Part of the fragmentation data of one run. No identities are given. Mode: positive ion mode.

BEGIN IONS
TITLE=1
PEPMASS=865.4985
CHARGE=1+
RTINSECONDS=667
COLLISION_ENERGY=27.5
68.9110 11
119.0853 16
120.9658 77
184.0728 53
361.2718 18
383.2550 54
385.2736 62
407.2555 100
481.2314 74
505.2312 64
557.6653 13
END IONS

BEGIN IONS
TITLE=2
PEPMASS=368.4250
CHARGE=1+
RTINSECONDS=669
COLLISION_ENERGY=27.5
54.9075 1
75.9247 1
80.9476 1
101.0596 2
133.8998 1
214.0447 5
368.4242 100
END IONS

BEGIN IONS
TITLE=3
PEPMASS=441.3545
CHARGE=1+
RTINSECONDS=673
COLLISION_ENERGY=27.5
82.9765 1
90.9765 2
107.9667 2
118.9218 2
129.1385 3
149.0737 2
165.1701 2
214.0696 2
367.3727 2
376.2016 2
380.3887 17
397.8416 2
436.3462 2
441.3542 100
END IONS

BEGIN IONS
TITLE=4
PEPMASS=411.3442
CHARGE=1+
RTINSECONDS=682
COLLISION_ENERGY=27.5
51.0264 1
80.9478 1
90.9766 3
95.8932 1
154.8654 2
276.2581 2
309.3264 2
396.9957 2
411.3436 100
END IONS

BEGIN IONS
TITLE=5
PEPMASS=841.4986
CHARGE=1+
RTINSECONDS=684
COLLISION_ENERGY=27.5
53.9428 7
54.0357 6
93.0694 8
120.9658 81
184.0732 63
337.2743 100
385.2718 54
407.2551 94
457.2330 71
473.1187 9
505.2306 80
702.2875 10
END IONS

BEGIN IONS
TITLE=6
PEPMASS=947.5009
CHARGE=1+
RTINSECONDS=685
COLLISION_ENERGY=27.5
95.0857 5
176.9914 7
195.0029 19
256.9581 13
309.2794 5
349.0051 100
599.5029 15
END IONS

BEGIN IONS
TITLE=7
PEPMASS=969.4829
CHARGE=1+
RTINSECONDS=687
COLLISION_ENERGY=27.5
84.8676 11
95.0854 14
198.9743 100
216.9846 18
218.9367 12
278.9400 80
290.0047 14
352.9767 49
370.4058 12
370.9864 86
599.5005 26
944.4064 14
END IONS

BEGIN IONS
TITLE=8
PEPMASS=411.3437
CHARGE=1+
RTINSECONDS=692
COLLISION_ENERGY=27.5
80.9478 1
101.8572 1
169.0691 1
411.3437 100
END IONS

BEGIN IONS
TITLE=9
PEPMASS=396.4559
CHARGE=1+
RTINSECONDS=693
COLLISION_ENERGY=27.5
80.9479 1
122.1156 1
210.0735 21
396.4557 100
END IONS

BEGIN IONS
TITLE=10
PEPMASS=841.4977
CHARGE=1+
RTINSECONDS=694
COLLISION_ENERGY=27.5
106.0527 7
118.8655 7
120.9659 100
184.0729 64
195.0026 13
337.2740 58
359.2553 10
383.2561 44
385.2727 47
407.2549 77
457.2321 28
481.2330 43
505.2333 76
547.2233 8
671.9952 8
680.7336 8
696.6827 10
END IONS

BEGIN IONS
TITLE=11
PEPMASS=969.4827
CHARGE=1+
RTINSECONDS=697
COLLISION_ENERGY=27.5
67.0547 15
83.0480 10
109.8907 11
137.9819 13
184.8381 15
198.9729 100
216.9841 21
232.1338 14
278.9398 87
352.9770 85
357.1706 16
370.9875 82
461.2003 17
599.5034 21
632.5307 15
646.9872 14
815.4778 21
END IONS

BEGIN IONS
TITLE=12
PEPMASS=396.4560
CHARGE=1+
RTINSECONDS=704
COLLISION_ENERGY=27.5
91.8075 1
210.0733 5
396.4557 100
END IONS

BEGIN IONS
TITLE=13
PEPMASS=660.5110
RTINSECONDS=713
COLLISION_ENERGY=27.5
86.0962 5
184.0730 100
END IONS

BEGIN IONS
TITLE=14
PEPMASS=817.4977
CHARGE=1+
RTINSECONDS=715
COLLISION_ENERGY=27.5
95.0855 9
120.9659 100
141.9556 10
184.0733 39
260.7198 9
337.2726 93
359.2516 18
361.2725 34
383.2558 75
409.2560 9
457.2357 69
481.2281 98
641.0698 9
664.4228 10
END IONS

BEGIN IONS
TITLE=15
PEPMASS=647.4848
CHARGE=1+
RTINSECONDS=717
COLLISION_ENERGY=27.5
58.9770 2
93.9785 3
159.0205 3
219.7996 3
335.2190 28
391.2441 19
449.7040 3
460.2126 3
647.4858 100
END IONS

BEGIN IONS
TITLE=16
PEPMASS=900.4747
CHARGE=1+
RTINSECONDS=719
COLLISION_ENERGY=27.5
55.0499 7
63.9486 7
85.9625 8
135.1069 8
142.9480 15
337.2712 15
469.0757 9
485.2046 73
509.2001 11
623.5042 17
813.4429 100
END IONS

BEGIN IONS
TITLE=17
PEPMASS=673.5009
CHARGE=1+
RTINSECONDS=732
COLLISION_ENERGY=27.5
67.9788 3
76.0656 3
89.0595 4
184.0729 44
242.0506 3
288.3299 3
327.9840 4
335.2184 22
339.2898 4
378.4236 3
391.2459 23
673.5005 100
END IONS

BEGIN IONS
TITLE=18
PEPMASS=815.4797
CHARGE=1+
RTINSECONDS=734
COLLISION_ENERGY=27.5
52.9863 4
55.9850 4
84.1014 6
107.8601 5
124.9379 8
184.0733 24
461.2023 24
479.2157 40
664.9094 6
678.9007 7
800.8890 7
815.4797 100
END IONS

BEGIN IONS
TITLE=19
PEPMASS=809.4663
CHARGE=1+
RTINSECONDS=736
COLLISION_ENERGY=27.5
136.9392 4
184.0730 15
455.1869 12
473.1973 100
END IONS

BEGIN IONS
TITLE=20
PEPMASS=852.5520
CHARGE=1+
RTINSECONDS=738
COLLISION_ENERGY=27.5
86.0962 5
184.0730 100
END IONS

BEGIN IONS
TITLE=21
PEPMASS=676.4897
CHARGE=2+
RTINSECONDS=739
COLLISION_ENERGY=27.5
184.0730 100
END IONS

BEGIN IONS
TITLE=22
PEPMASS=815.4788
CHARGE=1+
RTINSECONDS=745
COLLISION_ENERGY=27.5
68.0048 3
81.9275 3
124.9376 5
125.9138 3
184.0734 7
337.2744 4
461.2036 29
479.2138 45
565.5423 4
583.4923 4
649.3076 3
815.4807 100
END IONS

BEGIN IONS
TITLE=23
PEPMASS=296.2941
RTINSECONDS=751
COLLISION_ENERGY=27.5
57.0702 27
69.0698 24
80.9478 23
90.9764 46
95.0854 34
97.1008 38
107.9663 27
136.0613 37
149.1333 20
155.9467 20
195.1380 38
232.9285 29
247.2201 19
250.9359 29
296.2942 100
END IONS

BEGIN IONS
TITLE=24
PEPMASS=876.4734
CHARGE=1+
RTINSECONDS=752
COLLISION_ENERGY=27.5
124.9375 12
184.0730 37
213.9304 7
215.7931 7
417.1574 7
475.1234 8
485.2029 86
789.4417 100
END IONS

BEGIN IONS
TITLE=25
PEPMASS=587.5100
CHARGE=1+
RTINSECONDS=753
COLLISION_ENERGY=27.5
250.1773 100
END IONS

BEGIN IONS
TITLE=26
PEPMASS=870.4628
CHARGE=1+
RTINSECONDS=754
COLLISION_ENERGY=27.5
153.9713 12
184.0736 18
223.9716 55
265.0316 12
288.9342 10
301.1716 11
331.0554 12
479.1834 100
497.1986 61
577.2877 13
727.8319 13
END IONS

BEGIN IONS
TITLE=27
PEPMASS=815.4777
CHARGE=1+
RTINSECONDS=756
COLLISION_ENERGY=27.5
184.0720 18
219.2561 7
461.2018 89
544.2108 9
616.9737 9
621.5243 8
770.6841 9
815.4800 100
END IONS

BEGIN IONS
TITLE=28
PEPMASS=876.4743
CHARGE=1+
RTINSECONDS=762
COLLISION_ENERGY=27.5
50.9737 6
50.9763 6
65.0196 7
98.0119 8
142.9483 14
184.0733 32
211.1415 8
220.8951 12
341.1920 9
383.3761 10
436.4628 9
485.2013 100
540.6569 8
576.8452 10
789.4400 81
END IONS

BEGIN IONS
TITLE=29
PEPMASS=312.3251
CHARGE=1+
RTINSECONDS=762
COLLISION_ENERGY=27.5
89.0598 1
192.0628 2
223.0671 1
312.3256 100
END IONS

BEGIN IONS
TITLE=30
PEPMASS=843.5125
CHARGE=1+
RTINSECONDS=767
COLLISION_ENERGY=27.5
67.9091 4
69.0698 4
95.0855 5
120.9662 43
131.0858 4
184.0730 100
195.0030 8
324.7186 5
337.2718 44
359.2551 9
387.2888 26
392.2686 5
409.2702 51
457.2332 27
507.2449 37
615.2031 4
783.3384 5
END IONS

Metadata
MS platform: Thermo Q Exactive Orbitrap
Study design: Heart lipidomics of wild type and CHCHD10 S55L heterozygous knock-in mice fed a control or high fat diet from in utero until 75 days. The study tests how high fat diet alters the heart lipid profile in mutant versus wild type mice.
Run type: pooled QC
Method: positive mode
Sample: treatment: Control Diet; material: Heart; sample source: Heart
Study: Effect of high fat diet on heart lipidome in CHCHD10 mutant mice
